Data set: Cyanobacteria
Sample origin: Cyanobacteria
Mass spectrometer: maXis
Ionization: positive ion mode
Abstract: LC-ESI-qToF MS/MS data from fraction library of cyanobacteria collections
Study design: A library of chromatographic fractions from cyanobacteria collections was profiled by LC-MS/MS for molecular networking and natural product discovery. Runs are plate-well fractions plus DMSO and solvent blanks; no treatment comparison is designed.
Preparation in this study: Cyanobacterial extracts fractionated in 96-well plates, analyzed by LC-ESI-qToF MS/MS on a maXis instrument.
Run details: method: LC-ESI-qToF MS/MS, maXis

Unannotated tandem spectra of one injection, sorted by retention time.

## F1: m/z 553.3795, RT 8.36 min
(175.035,16),(264.930,16),(271.160,16),(359.870,18),(371.232,18),(415.895,16),(461.251,15),(529.284,17),(533.265,18),(536.053,15),(537.008,24),(547.541,15),(548.398,15),(551.354,100)

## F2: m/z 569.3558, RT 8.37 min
(132.983,64),(158.962,80),(226.949,100),(261.148,76),(275.103,71),(362.932,76),(376.240,85),(430.922,83),(564.475,59)

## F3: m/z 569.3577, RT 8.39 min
(129.984,57),(158.966,64),(173.084,61),(212.948,51),(226.948,100),(229.072,47),(233.086,51),(288.915,54),(342.000,66),(358.852,49),(362.915,91),(366.949,68),(565.776,56),(567.296,48)

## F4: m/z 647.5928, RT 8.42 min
(158.970,6),(226.953,6),(265.971,6),(301.102,6),(335.219,100),(336.220,36),(337.222,12),(354.747,6),(376.236,5),(379.908,6),(421.171,5),(445.124,5),(511.908,6),(601.502,5)

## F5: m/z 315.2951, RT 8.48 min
(99.041,45),(107.084,45),(127.036,66),(145.902,63),(169.980,60),(171.974,43),(183.101,100),(197.097,48),(202.121,52),(203.113,44),(253.218,50),(293.952,47),(308.756,51),(313.209,74)

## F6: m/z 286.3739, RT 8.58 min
(129.011,41),(144.983,31),(146.123,35),(147.084,38),(203.022,32),(220.937,100),(238.944,35),(243.248,50),(263.078,36),(284.290,83),(284.331,68)

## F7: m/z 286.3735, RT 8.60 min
(98.093,33),(137.057,45),(144.097,42),(157.104,33),(201.073,33),(211.838,32),(220.932,100),(220.953,34),(245.881,33),(255.319,43),(268.294,33),(283.186,38),(284.285,62),(284.326,68)

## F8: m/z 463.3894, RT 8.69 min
(151.965,63),(189.084,47),(226.953,53),(242.279,100),(274.123,48),(279.168,65),(289.184,56),(308.893,51),(393.202,40),(402.866,80),(461.157,54),(461.278,52),(461.325,48)

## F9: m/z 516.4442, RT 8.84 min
(158.965,66),(167.064,55),(195.063,48),(220.138,49),(221.178,54),(242.919,57),(248.123,100),(261.123,72),(266.141,49),(344.185,60),(379.281,55),(400.824,47),(456.314,49),(492.383,62)

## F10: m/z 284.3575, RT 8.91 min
(96.019,65),(116.106,71),(121.101,61),(135.114,65),(137.132,70),(142.126,100),(168.994,80),(224.094,73),(226.124,73),(232.249,67),(234.093,61),(247.237,64),(268.302,78),(279.049,62)

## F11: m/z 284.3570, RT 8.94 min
(97.061,57),(100.078,76),(115.076,62),(116.103,56),(128.106,65),(129.090,100),(177.116,62),(185.048,57),(196.179,60),(199.904,54),(200.017,66),(225.039,68),(282.099,56),(282.279,65)

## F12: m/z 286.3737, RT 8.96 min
(100.074,7),(130.128,6),(145.098,6),(150.979,5),(158.125,6),(159.163,6),(186.124,6),(216.922,6),(220.930,10),(235.872,6),(243.888,6),(282.319,6),(284.248,6),(284.294,100)

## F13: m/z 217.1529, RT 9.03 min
(128.061,73),(143.091,63),(147.070,55),(164.959,77),(215.088,100),(215.164,69)

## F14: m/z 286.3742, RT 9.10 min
(144.097,19),(220.936,22),(246.021,20),(268.295,12),(284.291,100),(284.337,15)

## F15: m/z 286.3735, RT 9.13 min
(144.100,24),(156.102,28),(174.983,25),(199.063,21),(202.186,26),(220.929,28),(225.218,22),(240.126,22),(250.190,22),(268.303,16),(273.149,22),(284.292,100),(284.326,26)

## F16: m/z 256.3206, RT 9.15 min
(105.070,48),(123.115,56),(133.088,86),(181.084,58),(199.142,62),(202.869,100),(210.146,55),(214.009,58),(229.114,49)

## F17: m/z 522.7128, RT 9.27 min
(115.114,58),(177.116,46),(184.893,100),(389.867,46),(390.858,47),(397.257,51),(406.994,47),(418.829,53),(455.257,53),(480.278,61),(519.333,48),(520.171,53),(520.321,46),(520.581,78)

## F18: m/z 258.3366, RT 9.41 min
(166.170,13),(187.059,18),(219.096,18),(221.817,22),(240.141,15),(240.265,15),(256.263,100)

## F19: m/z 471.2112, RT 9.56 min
(116.053,19),(128.147,19),(172.114,100),(173.116,27),(335.164,18),(336.925,33),(405.145,20),(405.955,17),(429.180,17),(431.178,19),(468.535,30),(468.793,20),(469.296,59),(469.571,17)

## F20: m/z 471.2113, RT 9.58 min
(116.053,65),(128.142,38),(129.987,40),(172.113,100),(173.120,63),(235.987,37),(265.964,47),(270.031,39),(286.033,52),(288.030,37),(337.136,44),(468.488,41),(468.539,44),(469.289,89)

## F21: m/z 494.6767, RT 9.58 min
(140.069,76),(226.952,80),(242.286,57),(270.308,60),(281.102,59),(288.925,65),(294.946,77),(317.205,57),(325.977,72),(362.915,61),(369.197,57),(463.270,64),(492.297,100),(492.556,80)

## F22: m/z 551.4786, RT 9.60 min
(162.940,74),(210.114,95),(221.041,75),(225.068,74),(311.707,85),(319.190,92),(417.905,78),(438.218,74),(440.249,82),(527.983,74),(528.971,74),(539.994,77),(549.339,100),(549.777,78)

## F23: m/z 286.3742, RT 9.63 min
(111.112,80),(119.087,88),(144.099,86),(166.088,92),(170.030,78),(196.974,78),(207.142,69),(215.047,78),(230.042,82),(243.893,80),(268.295,71),(284.288,100),(284.321,75)

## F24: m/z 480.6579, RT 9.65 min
(127.148,73),(256.298,77),(271.071,83),(282.914,73),(347.864,77),(395.134,79),(405.758,79),(437.331,87),(441.298,73),(442.306,77),(447.254,92),(448.775,85),(478.778,81),(478.957,100)

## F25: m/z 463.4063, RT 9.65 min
(139.040,87),(157.048,70),(160.030,65),(254.146,70),(260.122,90),(263.103,100),(330.903,63),(347.197,58),(385.228,62),(389.281,63),(393.214,70),(424.144,62)

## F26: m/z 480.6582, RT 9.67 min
(140.142,50),(169.151,52),(195.104,45),(226.955,100),(241.039,65),(258.274,65),(349.351,44),(352.807,52),(414.698,48),(441.293,53),(461.285,45),(465.517,62),(476.786,45),(478.526,44)

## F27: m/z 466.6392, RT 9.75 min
(173.079,37),(226.947,40),(259.946,38),(261.225,46),(265.956,38),(289.787,42),(338.176,39),(343.152,36),(393.865,38),(397.217,47),(400.902,40),(463.779,100),(464.275,73),(464.777,40)

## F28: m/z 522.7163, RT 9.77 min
(120.984,21),(123.110,20),(144.078,20),(188.102,20),(242.292,19),(254.870,19),(301.146,23),(333.221,25),(381.158,20),(389.863,34),(453.221,20),(458.131,22),(490.294,23),(520.581,100)

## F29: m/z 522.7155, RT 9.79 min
(253.287,54),(270.315,100),(271.323,59),(320.863,61),(353.215,55),(388.849,78),(417.250,77),(442.113,63),(463.329,57),(479.824,60),(485.284,54),(513.006,60),(520.358,68),(520.577,90)

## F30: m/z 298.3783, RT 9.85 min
(107.084,52),(162.055,40),(177.108,44),(182.888,50),(187.110,42),(232.982,42),(255.159,54),(257.245,100),(258.280,49)

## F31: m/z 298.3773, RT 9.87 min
(113.129,42),(158.961,37),(178.996,58),(184.879,46),(191.089,43),(210.100,44),(211.076,45),(212.855,36),(252.878,40),(254.898,61),(256.263,49),(258.245,35),(283.176,41),(296.156,100)

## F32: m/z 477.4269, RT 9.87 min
(122.096,65),(135.003,76),(153.159,85),(239.161,69),(242.282,100),(281.319,76),(303.110,81),(342.923,65),(351.190,84),(398.455,79),(441.264,69),(458.876,88),(473.887,82),(475.418,66)

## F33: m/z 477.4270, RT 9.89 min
(153.053,100),(232.973,45),(253.071,69),(256.303,45),(274.218,42),(299.180,40),(338.680,40),(365.193,40),(366.201,54),(411.183,50),(441.255,56),(474.341,40),(474.369,64),(474.466,46)

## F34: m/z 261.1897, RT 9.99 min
(80.921,49),(128.042,49),(133.088,53),(220.928,57),(258.286,43),(259.078,100),(259.116,54),(259.154,73),(259.277,58)

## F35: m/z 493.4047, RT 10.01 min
(226.948,86),(242.286,73),(288.920,71),(299.831,87),(337.879,100),(354.892,73),(356.919,80),(410.144,75),(417.278,75),(447.778,80),(455.120,73),(490.452,82),(491.136,71),(491.175,84)

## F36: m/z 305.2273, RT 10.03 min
(56.027,43),(130.989,33),(141.133,41),(158.964,33),(238.912,46),(246.242,33),(267.107,37),(303.105,100)

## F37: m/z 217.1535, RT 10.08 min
(118.788,100),(157.050,75)

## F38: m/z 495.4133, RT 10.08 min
(158.963,17),(185.044,19),(203.906,16),(219.929,17),(226.950,100),(318.805,19),(447.160,16),(463.271,20),(463.770,19),(467.011,21),(477.819,16),(492.549,61),(492.772,16),(493.543,18)

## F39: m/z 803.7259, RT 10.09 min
(158.962,2),(189.014,2),(226.952,3),(301.141,16),(302.145,2),(413.266,100),(414.267,27),(415.273,4)

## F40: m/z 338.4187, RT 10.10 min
(97.104,24),(109.099,18),(114.092,18),(139.110,19),(167.145,23),(184.171,25),(185.177,37),(198.187,20),(221.227,20),(226.220,22),(303.307,41),(304.311,18),(321.315,100),(322.318,29)

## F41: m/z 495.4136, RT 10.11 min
(108.077,18),(144.075,21),(159.032,21),(226.950,100),(254.148,19),(270.314,17),(288.920,21),(321.857,19),(375.012,20),(441.405,19),(463.277,17),(463.782,20),(493.310,35),(493.551,25)

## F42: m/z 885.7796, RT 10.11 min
(158.960,2),(226.951,3),(301.142,3),(413.265,37),(414.270,7),(415.276,2),(494.565,4),(495.299,100),(495.564,3),(496.302,30),(496.388,2),(497.301,6),(498.900,3)

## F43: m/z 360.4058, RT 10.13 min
(103.985,34),(116.057,43),(158.962,100),(170.104,42),(179.107,39),(226.950,27),(257.101,34),(292.911,36)

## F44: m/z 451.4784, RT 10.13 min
(104.003,8),(121.104,8),(150.091,7),(182.116,8),(210.109,8),(219.175,9),(301.135,8),(336.840,7),(382.467,9),(391.277,7),(413.266,100),(414.272,33),(449.162,9),(449.302,9)

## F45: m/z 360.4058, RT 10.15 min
(158.963,86),(161.076,23),(168.184,25),(173.076,27),(191.023,26),(198.157,27),(226.950,100),(234.945,24),(259.093,34),(285.271,28),(295.122,25),(341.190,23)

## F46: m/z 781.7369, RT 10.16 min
(226.950,16),(301.140,14),(302.151,9),(320.870,9),(348.834,9),(391.280,100),(392.290,23),(392.416,10),(393.288,13),(413.265,88),(414.270,26),(415.267,12),(634.870,9),(778.468,10)

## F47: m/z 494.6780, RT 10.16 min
(127.139,42),(158.967,36),(175.103,46),(183.003,36),(187.034,43),(226.951,100),(297.197,38),(301.090,31),(313.135,46),(360.326,48),(362.927,46),(453.796,45),(479.544,29),(492.551,96)

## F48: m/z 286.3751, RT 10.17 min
(145.109,6),(196.120,3),(201.038,4),(201.182,3),(227.889,5),(263.891,4),(266.285,4),(284.295,100)

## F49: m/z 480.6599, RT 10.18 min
(135.095,66),(176.102,65),(228.267,72),(229.110,58),(231.078,54),(242.283,53),(256.301,100),(257.302,53),(259.298,60),(270.297,62),(442.297,66),(446.290,82),(477.972,66),(478.331,73)

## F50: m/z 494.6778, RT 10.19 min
(90.977,24),(97.104,25),(222.861,20),(226.138,21),(226.951,100),(240.271,22),(360.337,21),(362.924,32),(430.833,33),(446.828,20),(461.424,22),(491.302,23),(492.355,24),(492.553,35)

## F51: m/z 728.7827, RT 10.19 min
(136.117,16),(206.996,12),(253.872,12),(278.137,15),(320.863,18),(322.876,11),(339.127,11),(374.993,12),(391.283,100),(392.291,12),(471.788,11),(479.256,13),(657.384,12),(686.392,12)

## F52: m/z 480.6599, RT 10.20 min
(178.112,48),(184.890,41),(186.098,37),(227.081,42),(242.283,100),(243.293,45),(249.902,55),(279.842,38),(284.334,46),(357.780,41),(396.245,39),(441.296,40),(475.235,49),(476.791,48)

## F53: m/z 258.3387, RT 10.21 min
(123.044,36),(123.119,31),(231.124,28),(231.211,28),(244.148,29),(256.256,34),(256.302,100)

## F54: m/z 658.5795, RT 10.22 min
(158.966,57),(184.884,79),(241.042,55),(246.161,69),(252.877,65),(256.130,86),(278.901,59),(314.141,100),(486.182,60),(486.277,60),(487.281,85),(524.841,81),(551.340,66),(598.396,100)

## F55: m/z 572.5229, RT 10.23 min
(177.115,34),(202.122,49),(203.112,31),(210.114,34),(220.134,45),(248.127,56),(265.963,38),(266.174,33),(348.139,56),(512.362,37),(530.523,29),(569.317,100),(570.318,82),(570.698,30)

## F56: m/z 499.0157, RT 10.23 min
(158.964,29),(162.940,6),(226.951,100),(242.285,7),(259.077,6),(294.943,12),(357.154,7),(362.926,12),(363.935,7),(427.276,9),(455.317,9),(463.268,7),(496.331,8),(496.559,15)

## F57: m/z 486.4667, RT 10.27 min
(184.884,54),(209.100,79),(216.921,100),(226.956,59),(289.183,57),(371.287,56),(395.216,71),(401.172,55),(412.232,59),(417.851,54),(418.950,54),(458.104,54),(466.749,52),(484.305,54)

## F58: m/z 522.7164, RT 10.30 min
(200.956,42),(226.943,53),(243.042,42),(254.288,52),(269.143,48),(270.324,65),(308.227,44),(320.863,75),(326.213,46),(341.175,39),(388.844,70),(464.374,45),(485.786,40),(520.583,100)

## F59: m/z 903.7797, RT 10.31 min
(158.964,9),(226.951,100),(362.926,17),(430.915,15),(495.568,16),(566.894,17),(567.882,9),(568.921,11),(572.401,9),(634.882,21),(702.853,13),(703.867,11),(770.843,12),(771.848,10)

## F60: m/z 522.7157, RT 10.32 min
(97.102,79),(108.081,53),(172.174,54),(184.890,57),(199.096,63),(232.972,66),(266.844,57),(270.317,81),(389.861,61),(445.306,56),(519.552,100),(520.340,61),(520.585,92),(521.185,67)

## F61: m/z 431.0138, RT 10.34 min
(134.962,7),(158.963,7),(226.769,4),(226.951,100),(227.959,9),(293.214,6),(294.932,10),(311.290,5),(362.925,8),(415.258,7),(428.288,9),(429.163,5),(429.219,8),(429.315,12)

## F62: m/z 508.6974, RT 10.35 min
(112.049,51),(113.057,56),(158.956,100),(171.059,49),(172.067,60),(204.848,54),(226.111,52),(242.282,53),(256.258,51),(273.006,50),(306.899,89),(392.010,59),(439.313,56),(461.270,57)

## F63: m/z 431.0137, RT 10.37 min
(134.083,5),(158.963,22),(226.951,100),(227.958,13),(294.949,7),(295.953,6),(362.924,13),(365.055,5),(393.306,6),(399.718,6),(428.241,6),(428.288,14),(429.246,10),(429.318,17)

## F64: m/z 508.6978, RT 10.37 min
(90.977,55),(144.077,66),(191.168,47),(216.891,47),(226.949,100),(256.262,52),(256.294,52),(313.338,60),(361.130,67),(438.229,54),(439.281,59),(476.810,74),(492.446,51),(492.515,56)

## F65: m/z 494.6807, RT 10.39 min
(158.961,44),(226.952,100),(226.990,14),(227.119,16),(242.289,15),(287.887,14),(294.934,20),(355.227,16),(414.475,14),(479.436,14),(491.326,30),(491.462,16),(492.336,19),(492.547,18)

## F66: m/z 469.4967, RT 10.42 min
(90.981,39),(226.945,44),(332.916,39),(345.021,39),(373.716,43),(388.023,41),(403.245,44),(424.457,41),(427.279,73),(428.274,59),(441.328,46),(449.226,49),(466.816,100),(467.535,53)

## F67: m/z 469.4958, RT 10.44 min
(159.973,37),(184.892,32),(186.883,33),(265.963,72),(268.960,34),(270.971,33),(274.101,32),(427.274,37),(430.315,32),(464.518,34),(466.532,43),(467.260,37),(467.331,67),(467.539,100)

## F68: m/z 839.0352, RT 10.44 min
(158.961,33),(158.981,11),(226.952,100),(227.949,12),(230.971,13),(265.956,11),(294.934,19),(362.922,26),(375.253,14),(430.915,36),(498.902,29),(566.890,39),(634.874,17),(702.865,23)

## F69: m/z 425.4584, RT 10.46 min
(156.133,67),(184.889,62),(195.122,61),(235.057,61),(248.130,62),(288.911,57),(317.334,57),(320.294,49),(333.276,54),(358.170,67),(385.178,54),(385.233,100),(423.152,54),(423.249,67)

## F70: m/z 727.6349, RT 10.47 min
(148.932,44),(150.127,47),(151.102,49),(252.871,100),(366.103,49),(388.846,67),(444.851,51),(474.864,49),(524.838,58),(660.455,66),(685.433,63),(724.520,44),(725.565,46),(725.837,59)

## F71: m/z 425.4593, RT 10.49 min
(129.100,49),(157.049,57),(172.165,58),(221.922,67),(226.250,62),(233.844,46),(250.156,59),(258.169,47),(267.122,54),(271.265,54),(288.924,87),(367.273,57),(385.230,100),(423.216,98)

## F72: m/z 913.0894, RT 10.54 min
(158.960,7),(226.952,9),(227.948,4),(345.683,6),(430.920,7),(437.149,4),(493.561,4),(494.565,100),(495.571,35),(496.568,11),(498.894,5),(527.819,4),(592.845,6),(645.889,4)

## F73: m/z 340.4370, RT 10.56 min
(103.037,72),(143.986,86),(171.154,72),(183.946,62),(197.965,69),(207.130,68),(251.843,72),(279.002,61),(297.107,63),(297.161,66),(312.982,61),(326.258,63),(338.283,61),(338.343,100)

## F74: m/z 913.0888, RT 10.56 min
(158.964,5),(226.948,13),(270.974,5),(430.908,5),(463.399,6),(494.567,100),(495.567,68),(496.569,6),(646.828,5),(714.873,5),(819.340,5),(837.289,5),(846.672,5),(909.667,5)

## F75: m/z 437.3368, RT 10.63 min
(184.890,100),(232.134,41),(232.887,41),(242.279,55),(305.772,57),(314.798,47),(316.216,41),(369.073,42),(371.157,47),(418.269,44),(434.266,42),(435.172,43),(435.213,46),(435.290,57)

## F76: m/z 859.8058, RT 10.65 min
(226.950,3),(315.154,2),(438.504,4),(439.505,3),(441.297,100),(442.300,34),(443.302,3),(494.562,4),(857.572,2)

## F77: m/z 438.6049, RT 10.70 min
(145.039,49),(165.096,54),(214.250,69),(294.032,50),(315.113,45),(315.157,100),(321.864,44),(322.861,44),(325.932,51),(350.943,44),(419.015,53),(423.716,44),(436.369,45),(436.493,42)

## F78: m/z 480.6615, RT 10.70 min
(155.143,7),(172.072,8),(228.270,6),(256.299,8),(315.173,8),(331.173,8),(371.163,8),(439.300,6),(441.298,100),(442.302,34),(443.304,11),(448.267,6),(477.323,7),(478.269,6)

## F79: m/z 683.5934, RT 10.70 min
(187.077,62),(218.921,62),(244.125,72),(265.201,83),(299.252,63),(325.167,62),(339.221,80),(397.227,64),(413.894,62),(430.911,58),(573.214,58),(608.394,74),(613.341,100),(681.362,68)

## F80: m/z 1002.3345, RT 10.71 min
(151.038,8),(189.132,8),(226.954,17),(401.929,8),(430.911,8),(456.829,9),(494.564,100),(495.566,25),(704.854,8),(770.848,11),(933.804,8),(939.600,57),(940.591,31),(941.589,10)

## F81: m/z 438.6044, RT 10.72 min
(96.120,43),(171.139,42),(214.252,100),(215.251,40),(242.282,46),(243.296,47),(276.152,46),(298.351,46),(354.734,48),(357.164,45),(367.218,46),(372.995,62),(406.214,59),(436.364,45)

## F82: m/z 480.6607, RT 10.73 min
(213.171,13),(235.140,13),(243.281,13),(252.878,13),(265.970,16),(271.329,15),(283.174,16),(337.147,13),(406.491,13),(439.147,15),(441.294,100),(442.303,43),(449.841,13),(478.777,16)

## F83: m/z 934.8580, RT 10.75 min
(219.177,38),(226.950,100),(228.962,31),(320.864,54),(362.930,65),(389.850,42),(415.180,36),(430.907,36),(434.903,40),(441.306,30),(498.891,44),(566.912,33),(749.432,40),(864.753,31)

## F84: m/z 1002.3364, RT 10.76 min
(158.966,8),(226.951,16),(256.964,12),(265.963,12),(388.842,11),(494.565,100),(495.572,38),(496.572,22),(694.695,10),(728.793,9),(758.930,10),(800.857,9),(915.750,9),(939.593,16)

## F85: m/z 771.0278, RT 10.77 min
(158.962,27),(177.113,18),(226.951,100),(265.966,12),(326.889,13),(362.928,39),(388.868,17),(430.914,37),(481.315,11),(498.904,32),(566.883,27),(634.872,18),(635.891,13),(702.861,11)

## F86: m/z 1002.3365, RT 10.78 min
(158.034,7),(226.953,21),(243.061,8),(430.909,9),(441.298,7),(456.836,13),(459.110,8),(484.932,9),(494.566,100),(495.567,36),(496.579,10),(497.582,7),(631.814,8),(702.872,10)

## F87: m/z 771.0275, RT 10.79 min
(158.962,61),(168.089,12),(226.950,100),(227.961,12),(294.939,19),(295.078,13),(316.203,12),(362.923,33),(430.915,65),(498.899,66),(511.551,13),(566.891,49),(702.858,28),(712.478,18)

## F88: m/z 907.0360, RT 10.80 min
(226.952,31),(265.967,7),(269.954,6),(362.922,15),(430.911,10),(441.298,7),(494.482,7),(494.564,100),(495.568,18),(634.878,7),(702.862,12),(770.851,13),(903.572,11),(904.566,9)

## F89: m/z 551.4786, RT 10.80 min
(129.985,22),(134.119,26),(161.976,22),(186.085,22),(200.948,37),(209.040,25),(226.951,39),(271.893,22),(315.160,23),(466.259,27),(481.265,40),(508.549,100),(509.559,33),(514.539,27)

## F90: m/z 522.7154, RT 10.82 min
(177.049,45),(184.886,100),(203.904,44),(295.105,60),(318.127,45),(318.866,70),(378.048,80),(388.979,43),(460.284,44),(485.327,66),(503.304,85),(505.547,44),(519.376,53),(520.578,46)

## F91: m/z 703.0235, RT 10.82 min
(158.963,51),(226.951,58),(228.957,10),(265.961,20),(271.080,10),(294.951,9),(362.922,27),(430.912,100),(435.000,10),(498.900,15),(566.887,18),(673.395,9),(700.402,12),(701.388,11)
